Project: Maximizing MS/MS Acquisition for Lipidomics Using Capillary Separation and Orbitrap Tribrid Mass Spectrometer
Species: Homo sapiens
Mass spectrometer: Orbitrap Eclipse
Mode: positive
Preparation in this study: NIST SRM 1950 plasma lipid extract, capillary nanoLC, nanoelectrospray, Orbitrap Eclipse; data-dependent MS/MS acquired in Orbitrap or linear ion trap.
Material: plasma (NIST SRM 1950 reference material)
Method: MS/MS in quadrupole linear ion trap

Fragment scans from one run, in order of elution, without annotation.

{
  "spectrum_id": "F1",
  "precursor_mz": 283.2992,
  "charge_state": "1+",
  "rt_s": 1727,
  "msms": [[142.0831,100.0],[54.9730,10.2],[57.0000,2.6],[69.0990,2.2]]
}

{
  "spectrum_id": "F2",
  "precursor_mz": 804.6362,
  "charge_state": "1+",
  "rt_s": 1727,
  "msms": [[621.6110,100.0],[184.0370,46.9],[745.5480,32.6],[146.9861,21.4],[599.5590,11.8],[551.3880,9.5],[495.2750,8.0],[607.3870,5.9],[313.2751,4.3],[185.1720,4.1],[489.2461,3.0],[387.3340,2.5],[663.3130,2.3]]
}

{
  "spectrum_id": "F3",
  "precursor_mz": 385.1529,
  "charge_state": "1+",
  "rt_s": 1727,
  "msms": [[227.0721,100.0],[225.0870,69.1],[223.1160,53.3],[241.0790,43.3],[148.9440,41.1],[167.0970,39.7],[299.0140,34.5],[331.2420,33.8],[226.0070,31.9],[73.0690,31.1],[300.8660,30.5],[298.1920,28.0],[91.1050,27.4],[150.9771,25.0],[239.9100,24.3],[222.0841,20.3],[297.0361,19.7],[301.2100,17.0],[238.9700,16.3],[229.1410,16.0],[221.0911,14.6],[226.7590,12.9],[93.0220,12.7],[91.9891,11.9],[282.8720,11.3],[327.2630,10.9],[257.2601,10.8],[168.8510,10.4],[95.1250,10.3],[227.9320,10.2],[99.9960,10.1],[109.0700,10.0],[121.0801,9.9],[240.3000,9.3],[305.3320,9.0],[328.0640,8.8]]
}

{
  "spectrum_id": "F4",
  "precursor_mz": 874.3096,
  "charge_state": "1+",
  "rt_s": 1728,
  "msms": [[315.2961,100.0],[314.3010,61.8],[184.0900,10.1],[104.1301,2.2]]
}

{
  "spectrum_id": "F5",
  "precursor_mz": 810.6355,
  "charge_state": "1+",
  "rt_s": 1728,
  "msms": [[183.9270,100.0],[628.6201,4.8],[752.5861,2.3]]
}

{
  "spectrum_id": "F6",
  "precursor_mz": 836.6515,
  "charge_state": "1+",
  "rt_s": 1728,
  "msms": [[184.0880,100.0],[653.6340,20.8],[777.6121,10.3],[86.0891,7.7],[146.9281,7.4],[631.6321,5.9],[185.0441,3.3]]
}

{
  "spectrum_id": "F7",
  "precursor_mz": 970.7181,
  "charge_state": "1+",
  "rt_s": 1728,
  "msms": [[264.3060,100.0],[184.0231,43.5],[262.2040,43.5],[610.6180,22.0],[628.4680,9.9],[280.2190,8.5],[252.1351,7.9],[628.9310,7.3],[104.0550,5.6],[500.4980,5.3],[137.1131,4.8],[612.4781,4.6],[80.9140,4.6],[305.3711,4.4],[790.8000,4.2],[566.4230,3.9],[414.9620,3.7],[737.6720,3.3],[596.0851,3.2],[264.8411,2.9],[611.0390,2.9],[377.1370,2.9],[245.1940,2.8],[952.6400,2.8],[750.4480,2.6],[83.0150,2.6],[324.0331,2.5],[673.6760,2.5],[212.8740,2.4],[144.9850,2.4],[146.8470,2.3],[502.2350,2.3],[787.6310,2.3],[283.2410,2.3],[625.6020,2.3],[631.3730,2.2]]
}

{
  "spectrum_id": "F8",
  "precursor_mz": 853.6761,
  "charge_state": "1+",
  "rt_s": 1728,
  "msms": [[184.0641,100.0],[184.8650,10.9],[185.9440,10.4],[185.1721,8.7],[794.4750,6.1],[85.9631,4.0],[86.9730,3.0],[162.8641,2.9],[283.9370,2.3]]
}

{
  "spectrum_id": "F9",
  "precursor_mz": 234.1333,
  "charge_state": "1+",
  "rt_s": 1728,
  "msms": [[173.0690,100.0],[217.1160,94.0],[154.9980,80.9],[111.0780,54.0],[83.0371,19.9],[101.1010,16.7],[199.0740,15.6],[129.0640,14.6],[89.0700,13.3],[146.9940,11.8],[56.9430,10.6],[71.0801,8.6],[99.0481,7.7],[92.9410,6.2],[205.9260,5.4],[216.0690,5.3],[161.1141,4.8],[178.1700,4.3],[85.0190,4.1],[139.1390,4.0],[69.0450,3.5],[197.8191,3.3],[191.8990,3.0],[164.0811,2.8],[163.0270,2.7],[132.8740,2.6],[188.9780,2.5],[206.2590,2.5],[159.1980,2.4],[205.1940,2.3],[188.1730,2.3],[161.8721,2.3],[173.8160,2.1],[122.9280,2.1]]
}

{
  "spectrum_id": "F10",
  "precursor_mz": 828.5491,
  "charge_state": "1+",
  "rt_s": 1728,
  "msms": [[184.0551,100.0],[645.5281,47.2],[769.5790,14.9],[185.0410,13.0],[86.0540,9.8],[146.9010,6.7],[186.0430,6.0],[623.5070,5.2]]
}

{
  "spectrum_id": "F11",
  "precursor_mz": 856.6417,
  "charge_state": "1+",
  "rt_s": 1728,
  "msms": [[184.0621,100.0],[673.5681,51.1],[797.5920,17.8],[146.8750,7.7],[651.4690,4.2],[185.0310,2.8],[502.2310,2.2],[572.3620,2.2],[104.1310,2.1]]
}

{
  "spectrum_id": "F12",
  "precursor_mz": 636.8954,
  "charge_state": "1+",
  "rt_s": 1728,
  "msms": [[339.3700,100.0],[337.3510,87.8],[601.6150,60.1],[95.0871,8.9],[81.0800,7.5],[263.2721,6.4],[109.1070,6.2],[265.2841,5.2],[121.1291,5.1],[83.0751,4.8],[336.9471,4.4],[135.1570,4.1],[245.2180,3.8],[67.0941,3.8],[123.0780,3.6],[69.0350,3.5],[149.0780,3.2],[247.1970,3.0],[111.1280,2.8],[619.5261,2.7],[163.1520,2.5]]
}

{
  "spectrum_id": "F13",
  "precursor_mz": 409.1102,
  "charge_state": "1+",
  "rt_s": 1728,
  "msms": [[228.8760,100.0],[270.9810,78.2],[57.0141,24.4],[373.2371,23.4],[391.2950,20.4],[111.0940,17.5],[352.8360,16.5],[123.0410,16.1],[209.1311,10.7],[121.1280,9.4],[100.9930,9.0],[148.9680,8.8],[340.8660,6.7],[86.9010,6.2],[258.8751,6.1],[355.3200,5.9],[177.1630,5.8],[202.2561,5.7],[333.2411,5.6],[245.1141,5.3],[289.1350,5.2],[363.1290,4.9],[97.0160,4.9],[195.1370,4.9],[285.1090,4.8],[94.8830,4.8],[104.1001,4.4],[196.9290,4.4],[107.0430,4.4],[297.2950,4.3],[353.2300,4.3],[54.8931,4.3],[296.2870,4.3],[365.2400,4.2],[338.1700,4.1],[237.1591,4.1]]
}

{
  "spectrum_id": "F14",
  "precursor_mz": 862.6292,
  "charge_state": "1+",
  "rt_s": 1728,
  "msms": [[184.0580,100.0],[679.6240,21.9],[803.5730,12.1],[264.2450,10.4],[657.7220,6.0],[146.9640,5.2],[520.6161,3.9],[124.9640,2.2],[104.1011,2.2]]
}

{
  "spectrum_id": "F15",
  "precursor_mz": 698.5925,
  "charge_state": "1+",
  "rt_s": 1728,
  "msms": [[425.3460,100.0],[453.4120,75.4],[523.5710,71.4],[224.9931,66.6],[239.0240,60.2],[221.1510,48.5],[369.0650,29.6],[95.0800,25.5],[299.0080,25.5],[295.0760,21.2],[148.9691,13.2],[439.5180,12.6],[167.0200,10.0],[226.8421,9.6],[453.9170,9.1],[312.9900,8.6],[97.0511,6.4],[515.4341,6.2],[72.9380,6.1],[70.9520,6.0],[355.1501,6.0],[83.0101,5.7],[109.0610,5.6],[211.0140,5.4],[634.9391,5.3],[281.0970,5.3],[140.9370,5.1],[285.0790,5.0],[639.3260,4.3],[68.9021,3.8],[397.7740,3.6],[492.5610,3.4],[215.2041,3.2],[123.0530,3.1],[264.2960,3.1],[184.0280,3.0]]
}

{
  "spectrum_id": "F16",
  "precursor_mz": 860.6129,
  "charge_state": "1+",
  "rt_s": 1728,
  "msms": [[677.5620,100.0],[184.0990,68.1],[801.5930,36.1],[146.9820,26.3],[86.0570,18.4],[655.6260,9.1],[284.0171,6.5],[86.9910,5.3],[775.6910,3.9],[676.9030,3.4],[502.2390,3.0],[267.8820,3.0],[185.0290,2.9],[592.5040,2.9],[517.4210,2.8],[95.0450,2.8],[285.8940,2.8],[577.4780,2.8],[800.6660,2.7],[842.4770,2.4],[802.8691,2.1],[394.9791,2.0]]
}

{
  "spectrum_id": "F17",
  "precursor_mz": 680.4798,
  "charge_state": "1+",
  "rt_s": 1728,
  "msms": [[223.0830,100.0],[609.3970,32.2],[665.5690,32.0],[553.3640,31.0],[225.0381,22.2],[264.3280,21.0],[279.1940,17.2],[496.3420,16.4],[497.3970,15.8],[552.3190,15.6],[299.1080,14.9],[369.0940,14.6],[148.9381,12.4],[608.3770,11.2],[263.9920,7.3],[611.5441,7.1],[313.2201,6.8],[553.9150,6.4],[226.8611,5.2],[609.9061,5.1],[664.3840,4.8],[166.9901,4.6],[184.0361,4.5],[371.0170,4.0],[109.0610,4.0],[626.5410,3.6],[224.1280,3.6],[294.8781,3.2],[298.7210,3.1],[432.6690,3.0],[497.7990,2.9],[236.2961,2.9],[356.1171,2.9],[352.2150,2.8],[502.2150,2.8],[495.3680,2.5]]
}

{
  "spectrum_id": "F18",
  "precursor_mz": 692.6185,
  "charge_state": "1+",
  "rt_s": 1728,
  "msms": [[184.0940,100.0],[74.0421,68.1],[100.0930,12.9],[550.9771,12.8],[551.5230,9.7],[508.8210,9.0],[632.8080,5.3],[482.2661,4.6],[424.7711,4.2],[467.6891,4.1],[466.8230,4.0],[523.9500,4.0],[524.7180,3.9],[83.0761,3.8],[501.4210,3.5],[414.0070,3.0],[583.0090,3.0],[454.7541,3.0],[86.0610,2.9],[586.3680,2.7],[367.2231,2.6],[185.0231,2.6],[513.7460,2.6],[189.0421,2.6],[577.4921,2.5],[322.8410,2.5],[607.4921,2.3],[555.5390,2.3],[88.9830,2.3],[557.1140,2.2],[373.2720,2.1],[587.1790,2.0]]
}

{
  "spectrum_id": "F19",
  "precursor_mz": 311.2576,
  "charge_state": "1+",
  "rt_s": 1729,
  "msms": [[239.0700,100.0],[221.1151,93.6],[225.0500,41.7],[56.9691,25.8],[73.0170,24.5],[83.0471,23.9],[91.0650,22.6],[69.0300,20.2],[97.0951,13.7],[81.1050,13.6],[95.1220,12.0],[135.1001,11.9],[111.0790,9.6],[121.1520,9.6],[227.0140,9.2],[71.0291,8.4],[54.9041,7.8],[66.9680,7.7],[107.0530,6.5],[109.0830,6.4],[151.1330,4.8],[123.0220,4.5],[149.0440,4.2],[209.1580,4.1],[93.0310,4.1],[250.9551,4.0],[238.0120,3.8],[58.9360,3.7],[181.0251,3.7],[162.8760,3.3],[292.9710,3.1],[219.1920,3.1],[153.0500,3.1],[229.0400,3.0],[191.1240,2.7],[265.1141,2.7]]
}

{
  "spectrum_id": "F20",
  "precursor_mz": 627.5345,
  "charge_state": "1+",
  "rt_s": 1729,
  "msms": [[341.3820,100.0],[515.3830,47.0],[545.3240,39.3],[571.5010,29.5],[95.0451,27.5],[91.0650,23.0],[71.0780,20.7],[159.0431,20.1],[109.0841,19.4],[463.1480,16.1],[118.9861,14.5],[339.0930,14.5],[93.0650,14.4],[85.1080,13.8],[203.1771,13.7],[123.0910,12.6],[83.0720,12.5],[407.2050,12.5],[97.0431,12.4],[225.0451,11.8],[221.0821,11.2],[66.9340,10.7],[105.0580,9.3],[72.9270,9.1],[325.0110,8.5],[264.3150,8.4],[133.0810,8.2],[78.9710,8.1],[269.2401,8.1],[239.0461,8.1],[241.1301,8.0],[222.0820,7.7],[107.1270,7.7],[74.9940,7.5],[131.1260,7.4],[240.1270,7.3]]
}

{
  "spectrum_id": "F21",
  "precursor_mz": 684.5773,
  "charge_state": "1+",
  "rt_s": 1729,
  "msms": [[537.5180,100.0],[425.3800,54.3],[411.2400,49.2],[397.3510,25.7],[225.1140,15.5],[569.5430,13.0],[113.0331,11.9],[439.3300,10.7],[239.1340,9.9],[429.0261,9.9],[358.9250,8.5],[66.9130,8.4],[84.9361,8.4],[95.0670,7.4],[354.9700,7.0],[80.9660,6.6],[424.9880,6.3],[285.1360,5.9],[359.4060,5.7],[411.7450,4.5],[71.0761,4.5],[183.9810,4.2],[83.0110,4.1],[313.3210,3.9],[560.4431,3.5],[223.2390,3.4],[109.1120,3.4],[222.9250,3.4],[299.1241,3.3],[383.3430,3.2],[238.7441,3.1],[682.8351,3.1],[221.1970,3.1],[163.0450,3.0],[358.4171,2.9],[426.1420,2.9]]
}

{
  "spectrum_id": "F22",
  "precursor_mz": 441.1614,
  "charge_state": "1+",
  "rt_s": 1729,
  "msms": [[99.0940,100.0],[352.0771,27.1],[385.1650,25.7],[159.0151,22.0],[381.3030,14.3],[265.1750,12.0],[329.1241,9.1],[181.1671,8.6],[423.3450,8.3],[121.0690,8.2],[111.0361,8.1],[357.0280,7.5],[109.0801,7.1],[57.0350,6.9],[81.0050,6.8],[328.1550,6.5],[370.4041,6.4],[96.9750,6.3],[134.9891,5.8],[82.9781,5.5],[95.0300,5.0],[69.0900,4.6],[185.1160,4.4],[370.8031,4.4],[384.0860,3.9],[123.0620,3.9],[315.2850,3.7],[340.2760,3.5],[341.2901,3.4],[127.0771,3.4],[384.4380,3.4],[399.1090,3.1],[153.0600,2.9],[339.2040,2.9],[255.2240,2.6],[398.7520,2.6]]
}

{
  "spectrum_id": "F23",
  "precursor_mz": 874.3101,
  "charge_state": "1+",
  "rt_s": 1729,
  "msms": [[315.3430,100.0],[316.3760,90.0],[184.1091,78.5],[314.3141,34.8],[625.4460,7.8],[86.0280,5.7],[749.4800,5.4],[185.1680,5.3],[817.4980,3.6],[315.7660,2.7],[186.0910,2.4],[238.1380,2.1],[799.4980,2.1],[125.0970,2.0]]
}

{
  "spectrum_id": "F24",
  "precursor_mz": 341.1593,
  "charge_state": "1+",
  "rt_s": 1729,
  "msms": [[91.0850,100.0],[72.9641,88.6],[98.9420,87.0],[325.0950,35.5],[56.9421,21.5],[54.9260,14.7],[95.0820,12.6],[71.0581,11.3],[96.9910,9.4],[285.2600,9.2],[68.9620,8.9],[123.0331,7.0],[109.0700,6.4],[80.9670,6.2],[67.0430,5.5],[74.9060,5.3],[83.0800,4.9],[111.0720,4.8],[271.1820,4.7],[322.9960,4.2],[135.1580,4.1],[103.0830,3.6],[298.8841,3.4],[173.1750,3.4],[121.0370,3.4],[162.9271,3.1],[136.1130,3.1],[257.0810,2.9],[140.0600,2.9],[107.0540,2.9],[187.2291,2.8],[181.9941,2.6],[269.0800,2.6],[159.0661,2.6],[149.1121,2.5],[145.1370,2.5]]
}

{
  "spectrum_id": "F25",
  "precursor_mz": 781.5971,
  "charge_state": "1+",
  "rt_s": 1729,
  "msms": [[598.5980,100.0],[184.0580,84.4],[722.6260,63.3],[146.8810,24.7],[576.5961,16.4],[86.0960,15.9],[185.0220,11.0],[597.5320,5.8],[601.6281,3.0],[263.2260,2.5],[721.5580,2.4],[87.1131,2.1]]
}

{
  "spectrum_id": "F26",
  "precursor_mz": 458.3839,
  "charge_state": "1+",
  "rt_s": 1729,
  "msms": [[127.1290,100.0],[308.2820,50.3],[203.1040,40.8],[181.1380,33.6],[199.1650,21.9],[152.9810,15.5],[71.0130,13.0],[56.9620,10.9],[402.1611,10.3],[315.3800,10.0],[121.1630,7.2],[88.1200,6.9],[88.9030,6.4],[345.1400,6.4],[184.9670,5.6],[329.2730,5.0],[159.8931,4.5],[80.9730,4.4],[138.9390,4.4],[170.9580,4.3],[123.0630,4.0],[151.1940,3.9],[107.0470,3.9],[311.1430,3.7],[299.7470,3.5],[401.1270,3.5],[274.2120,3.5],[245.0191,3.2],[398.3730,3.0],[325.1780,2.9],[413.2630,2.8],[232.2620,2.8],[96.9830,2.7],[360.9901,2.7],[327.0720,2.7],[297.1871,2.7]]
}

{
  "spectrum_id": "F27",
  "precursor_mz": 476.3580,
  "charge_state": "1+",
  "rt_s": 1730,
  "msms": [[239.0650,100.0],[299.0381,88.7],[224.9841,81.8],[295.0970,74.0],[221.0571,69.0],[369.1180,67.4],[149.1181,47.6],[167.0190,39.5],[381.3741,32.9],[281.1300,17.5],[226.9821,13.0],[73.0620,13.0],[313.1140,12.0],[355.0930,11.4],[91.0441,8.0],[364.2291,6.0],[117.0290,5.6],[285.1471,5.1],[158.9740,4.4],[223.1180,3.4],[339.3830,2.7],[284.7320,2.7],[265.2980,2.7],[81.0961,2.3],[307.8961,2.2]]
}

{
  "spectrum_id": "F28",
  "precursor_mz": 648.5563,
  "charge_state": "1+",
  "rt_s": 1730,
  "msms": [[648.5471,100.0],[630.4310,30.9],[536.3020,27.1],[548.2560,23.8],[183.9430,22.7],[327.1801,20.1],[592.4030,16.2],[339.2130,13.9],[95.1290,8.5],[160.1190,7.7],[480.1431,7.5],[81.0380,6.5],[106.9811,6.0],[163.0061,5.9],[159.0471,5.5],[325.3260,5.3],[191.2230,4.9],[408.3101,4.8],[481.8050,4.8],[409.9780,4.8],[339.9870,4.6],[631.0430,4.5],[140.9570,4.3],[93.0551,4.3],[120.9771,4.2],[338.9100,4.2],[388.1501,4.2],[265.1820,4.2],[284.2590,4.2],[410.2950,4.2],[507.0131,3.9],[275.3441,3.8],[217.1570,3.8],[263.1130,3.8],[385.0050,3.7],[202.9100,3.6]]
}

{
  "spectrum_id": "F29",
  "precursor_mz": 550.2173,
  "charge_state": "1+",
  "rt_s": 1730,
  "msms": [[384.6530,100.0],[426.8101,85.2],[497.3380,69.9],[468.8770,41.2],[441.2880,37.7],[385.1090,37.3],[184.0211,35.4],[240.0890,28.7],[239.0570,26.1],[356.9160,25.2],[104.0920,22.9],[440.2340,20.6],[241.0950,17.3],[371.9950,16.0],[297.0430,16.0],[356.3900,14.6],[222.1610,13.9],[242.0520,13.8],[221.2180,12.7],[301.1080,12.3],[227.1121,12.2],[223.0070,11.2],[496.4471,11.2],[224.9630,11.0],[225.9660,9.7],[296.1601,8.9],[510.9810,8.5],[510.6790,8.4],[383.7610,8.4],[148.9260,7.3],[496.1140,6.2],[370.0410,6.1],[535.2800,5.6],[72.9720,5.1],[298.1930,5.0],[299.1490,5.0]]
}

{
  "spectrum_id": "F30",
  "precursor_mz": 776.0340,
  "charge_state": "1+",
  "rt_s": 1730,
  "msms": [[183.9850,100.0],[510.9390,85.9],[316.3410,78.1],[468.9600,68.5],[426.7610,56.9],[315.3470,56.3],[542.9530,48.5],[514.7590,36.9],[606.1970,36.4],[385.0010,29.7],[715.9850,27.8],[441.7810,25.7],[579.0820,24.9],[578.7531,20.3],[483.9301,19.3],[400.8390,18.8],[185.0120,16.6],[552.9631,15.1],[591.9010,14.8],[592.4050,13.7],[356.7840,13.5],[526.8491,12.4],[564.8391,12.3],[86.0700,12.1],[314.3101,11.6],[399.7121,10.4],[537.9000,10.0],[356.4310,9.1],[515.2661,7.9],[525.9280,7.7],[593.5970,7.5],[651.5970,7.4],[146.8910,7.1],[495.7550,7.0],[652.6980,6.9],[440.7391,6.4]]
}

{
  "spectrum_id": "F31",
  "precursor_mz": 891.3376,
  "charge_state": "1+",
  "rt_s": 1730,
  "msms": [[315.3531,100.0],[314.3491,77.3],[875.3821,32.1],[184.0800,24.5],[748.5001,8.8],[807.6630,7.0],[624.5220,5.4],[354.9081,4.6],[285.3360,3.9],[313.9691,3.7],[846.5911,3.3],[586.7471,3.0],[315.8891,2.9],[447.4340,2.4],[359.1440,2.4],[286.1441,2.3],[286.9100,2.3],[554.3860,2.2],[815.5660,2.2],[506.4170,2.1],[283.8951,2.0]]
}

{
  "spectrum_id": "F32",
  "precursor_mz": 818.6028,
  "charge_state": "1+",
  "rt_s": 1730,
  "msms": [[183.9590,100.0],[185.0630,14.4],[759.5580,14.0],[186.0161,13.8],[635.5700,7.8],[86.1141,7.0],[613.6280,2.7],[187.0791,2.6],[146.9630,2.5],[124.9860,2.4]]
}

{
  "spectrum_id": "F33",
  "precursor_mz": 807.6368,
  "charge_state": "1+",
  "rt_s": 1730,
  "msms": [[184.0621,100.0],[626.6450,16.3],[184.9991,12.7],[750.6201,9.3],[86.1210,6.3],[146.9460,5.0],[604.5781,3.2],[625.5751,2.8],[125.0620,2.1]]
}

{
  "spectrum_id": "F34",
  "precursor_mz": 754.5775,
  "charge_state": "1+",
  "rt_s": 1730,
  "msms": [[184.0280,100.0],[185.0670,27.6],[186.0750,11.7],[570.5850,7.6]]
}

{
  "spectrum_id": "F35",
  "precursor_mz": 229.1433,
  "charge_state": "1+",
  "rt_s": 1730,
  "msms": [[100.0451,100.0],[68.9581,21.9],[114.0960,19.7],[115.0160,14.3],[108.1150,7.9],[83.0070,6.8],[151.1261,5.3],[97.1350,5.3],[56.9140,5.2],[95.0861,4.9],[142.0641,4.6],[73.0590,4.1],[111.0600,3.9],[81.0130,3.8],[100.9470,3.7],[187.1380,3.1],[66.9990,3.0],[123.0091,3.0],[105.0270,2.8],[183.1080,2.4],[211.2361,2.1]]
}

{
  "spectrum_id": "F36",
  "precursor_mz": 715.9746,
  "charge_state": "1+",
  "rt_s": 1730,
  "msms": [[510.9730,100.0],[384.7910,97.7],[426.8420,97.2],[468.7850,84.5],[578.9470,59.4],[514.8181,55.3],[606.0031,44.3],[542.9371,33.3],[592.0081,31.9],[399.7120,30.0],[484.0180,29.0],[441.6540,25.2],[564.8240,18.7],[425.7310,16.1],[356.9790,15.2],[398.7450,14.5],[536.8420,11.1],[563.9030,11.0],[442.0331,10.6],[552.5710,9.9],[441.1271,9.2],[495.7980,9.1],[521.8690,8.5],[382.7791,8.4],[515.6710,8.1],[526.9810,8.1],[479.6610,7.8],[466.5400,7.7],[537.7651,7.3],[430.7391,7.1],[467.8120,6.9],[564.3391,6.9],[551.8741,6.8],[496.8020,6.2],[516.0550,6.1],[592.6680,5.9]]
}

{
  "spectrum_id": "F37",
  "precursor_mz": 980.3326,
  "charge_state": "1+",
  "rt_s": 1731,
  "msms": [[355.1510,100.0],[358.9810,62.6],[299.1620,29.3],[285.1290,28.5],[429.0000,24.2],[223.0321,14.7],[225.1220,9.1],[414.9210,8.8],[221.0190,7.6],[370.9991,6.9],[167.0570,6.7],[238.9720,6.5],[344.8260,5.6],[354.7290,5.1],[341.3300,5.0],[445.1331,4.8],[91.0750,4.6],[148.9801,3.5],[894.9070,3.5],[579.8700,3.3],[342.8111,3.3],[351.1500,2.9],[774.2831,2.8],[418.9710,2.7],[227.0441,2.6],[650.2260,2.3],[184.0190,2.3],[86.0990,2.3],[340.8240,2.1]]
}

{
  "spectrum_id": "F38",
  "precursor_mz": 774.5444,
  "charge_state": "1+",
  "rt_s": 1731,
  "msms": [[314.3351,100.0],[184.0600,72.4],[650.6700,27.0],[774.5361,15.0],[184.9821,3.8],[86.1031,2.9],[315.0431,2.2],[146.9700,2.1]]
}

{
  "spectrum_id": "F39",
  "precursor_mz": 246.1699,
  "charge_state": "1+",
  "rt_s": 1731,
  "msms": [[115.0511,100.0],[246.1660,33.1],[68.8781,32.5],[161.9900,23.8],[218.0151,13.9],[97.1271,11.8],[99.0300,8.7],[110.9890,8.6],[109.0340,8.3],[147.0001,6.4],[80.9290,5.9],[100.9680,5.6],[229.1580,5.3],[83.0790,4.9],[55.0640,4.7],[73.0220,4.6],[159.9680,4.5],[113.9260,4.5],[56.9700,4.4],[157.9721,4.2],[145.9070,4.0],[129.0170,3.9],[151.1070,3.4],[228.2791,3.3],[122.8590,3.3],[69.9981,3.2],[108.0750,2.7],[127.8440,2.7],[132.9131,2.5],[71.0030,2.4],[183.1810,2.3],[134.0220,2.2],[235.8180,2.1],[119.0070,2.0]]
}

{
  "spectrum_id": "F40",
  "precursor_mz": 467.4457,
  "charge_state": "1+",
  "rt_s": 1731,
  "msms": [[113.1010,100.0],[66.9970,87.0],[85.0340,49.0],[95.0860,21.3],[131.0800,20.1],[71.0220,13.8],[56.8920,12.2],[383.9751,8.5],[369.6940,8.4],[109.0610,8.3],[431.3321,6.0],[83.0520,5.8],[397.6780,5.5],[370.0260,5.0],[111.0810,5.0],[227.1640,4.1],[425.7310,3.7],[175.1840,3.6],[449.6520,3.6],[187.0020,3.3],[385.0020,3.3],[68.9370,3.1],[285.0080,3.1],[295.3650,3.1],[357.0110,3.1],[355.2090,3.0],[305.1460,2.7],[137.1460,2.7],[347.3531,2.5],[419.4081,2.5],[80.9581,2.5],[155.0921,2.4],[358.0090,2.4],[73.0360,2.2],[89.0130,2.2],[437.2901,2.1]]
}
